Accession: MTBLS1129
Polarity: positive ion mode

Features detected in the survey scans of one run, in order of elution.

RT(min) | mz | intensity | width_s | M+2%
2.66 | 594.110 | 7.0e3 | 2 | -
2.66 | 593.710 | 5.4e3 | 2 | -
2.67 | 388.255 | 2.6e4 | 2 | -
2.67 | 706.087 | 2.4e4 | 3 | -
2.67 | 823.593 | 1.8e4 | 2 | -
2.67 | 823.923 | 1.1e4 | 2 | -
2.67 | 706.510 | 1.0e4 | 3 | -
2.67 | 568.303 | 6.4e3 | 3 | -
2.67 | 467.255 | 5.7e3 | 2 | -
2.67 | 567.805 | 5.6e3 | 3 | -
2.67 | 706.230 | 2.3e4 | 2 | -
2.67 | 706.371 | 2.1e4 | 2 | -
2.67 | 617.950 | 1.5e4 | 2 | -
2.67 | 823.426 | 1.3e4 | 2 | -
2.67 | 353.652 | 1.3e4 | 2 | -
2.67 | 706.519 | 1.2e4 | 3 | -
2.67 | 617.822 | 1.2e4 | 3 | -
2.67 | 496.784 | 1.1e4 | 2 | -
2.67 | 568.056 | 7.8e3 | 2 | -
2.67 | 581.299 | 6.8e3 | 2 | -
2.67 | 494.003 | 5.7e3 | 2 | -
2.67 | 823.261 | 5.6e3 | 2 | -
2.67 | 236.999 | 5.2e3 | 3 | -
2.68 | 471.200 | 2.7e4 | 2 | -
2.68 | 705.939 | 1.6e4 | 2 | -
2.68 | 618.081 | 1.4e4 | 2 | -
2.68 | 397.478 | 1.2e4 | 2 | -
2.68 | 706.795 | 1.1e4 | 2 | -
2.68 | 529.300 | 8.8e3 | 2 | -
2.68 | 353.902 | 8.6e3 | 2 | -
2.68 | 698.305 | 6.0e3 | 1 | -
2.68 | 544.750 | 5.7e3 | 2 | -
2.68 | 469.260 | 2.2e4 | 3 | -
2.68 | 624.673 | 1.6e4 | 2 | -
2.68 | 325.145 | 1.3e4 | 2 | -
2.68 | 531.942 | 8.1e3 | 2 | -
2.68 | 423.197 | 5.1e3 | 2 | -
2.69 | 433.193 | 3.5e4 | 2 | -
2.69 | 409.724 | 2.7e4 | 2 | -
2.69 | 418.204 | 2.2e4 | 2 | -
2.69 | 833.889 | 2.0e4 | 2 | -
2.69 | 550.941 | 1.7e4 | 2 | -
2.69 | 578.317 | 1.7e4 | 3 | -
2.69 | 568.917 | 1.6e4 | 3 | -
2.69 | 426.938 | 1.6e4 | 2 | -
2.69 | 413.459 | 1.6e4 | 2 | -
2.69 | 628.836 | 1.5e4 | 2 | -
2.69 | 413.706 | 1.4e4 | 2 | -
2.69 | 825.906 | 1.0e4 | 2 | -
2.69 | 325.397 | 9.8e3 | 2 | -
2.69 | 728.897 | 9.6e3 | 2 | -
2.69 | 474.254 | 9.4e3 | 2 | -
2.69 | 852.860 | 9.2e3 | 2 | -
2.69 | 486.266 | 8.9e3 | 2 | -
2.69 | 639.995 | 7.3e3 | 3 | -
2.69 | 649.280 | 7.1e3 | 2 | -
2.69 | 563.588 | 7.0e3 | 2 | -
2.69 | 538.612 | 6.7e3 | 2 | -
2.69 | 272.186 | 6.3e3 | 2 | -
2.69 | 422.946 | 6.1e3 | 2 | -
2.69 | 844.878 | 5.8e3 | 2 | -
2.69 | 450.247 | 5.7e3 | 3 | -
2.69 | 561.586 | 5.7e3 | 2 | -
2.69 | 581.557 | 5.7e3 | 2 | -
2.69 | 428.697 | 5.2e3 | 2 | -
2.69 | 427.191 | 1.4e4 | 2 | -
2.69 | 551.604 | 1.0e4 | 2 | -
2.69 | 480.255 | 9.4e3 | 3 | -
2.69 | 378.874 | 7.8e3 | 2 | -
2.69 | 450.500 | 6.1e3 | 3 | -
2.69 | 637.327 | 5.9e3 | 2 | -
2.69 | 419.249 | 5.3e3 | 2 | -
2.69 | 683.356 | 5.3e3 | 2 | -
2.70 | 554.037 | 1.7e4 | 2 | -
2.70 | 553.786 | 1.5e4 | 2 | -
2.70 | 147.091 | 1.2e4 | 4 | -
2.70 | 615.347 | 1.2e4 | 2 | -
2.70 | 480.503 | 9.9e3 | 2 | -
2.70 | 777.641 | 7.3e3 | 2 | -
2.70 | 215.125 | 6.5e3 | 3 | -
2.70 | 575.299 | 6.5e3 | 2 | -
2.70 | 738.040 | 6.1e3 | 2 | -
2.70 | 563.272 | 5.6e3 | 2 | -
2.70 | 758.973 | 3.3e4 | 2 | -
2.70 | 759.176 | 2.5e4 | 2 | -
2.70 | 948.463 | 1.6e4 | 2 | -
2.70 | 777.882 | 1.5e4 | 2 | -
2.70 | 758.569 | 1.5e4 | 2 | -
2.70 | 948.210 | 1.5e4 | 2 | -
2.70 | 437.865 | 1.2e4 | 2 | -
2.70 | 778.137 | 1.1e4 | 3 | -
2.70 | 676.384 | 1.0e4 | 2 | -
2.70 | 486.596 | 7.6e3 | 4 | -
2.70 | 766.355 | 7.1e3 | 2 | -
2.70 | 560.765 | 7.0e3 | 1 | -
2.70 | 766.767 | 6.9e3 | 2 | -
2.70 | 947.963 | 6.3e3 | 2 | -
2.70 | 327.149 | 5.8e3 | 2 | -
2.70 | 328.654 | 5.3e3 | 2 | -
2.70 | 330.203 | 5.2e3 | 2 | -
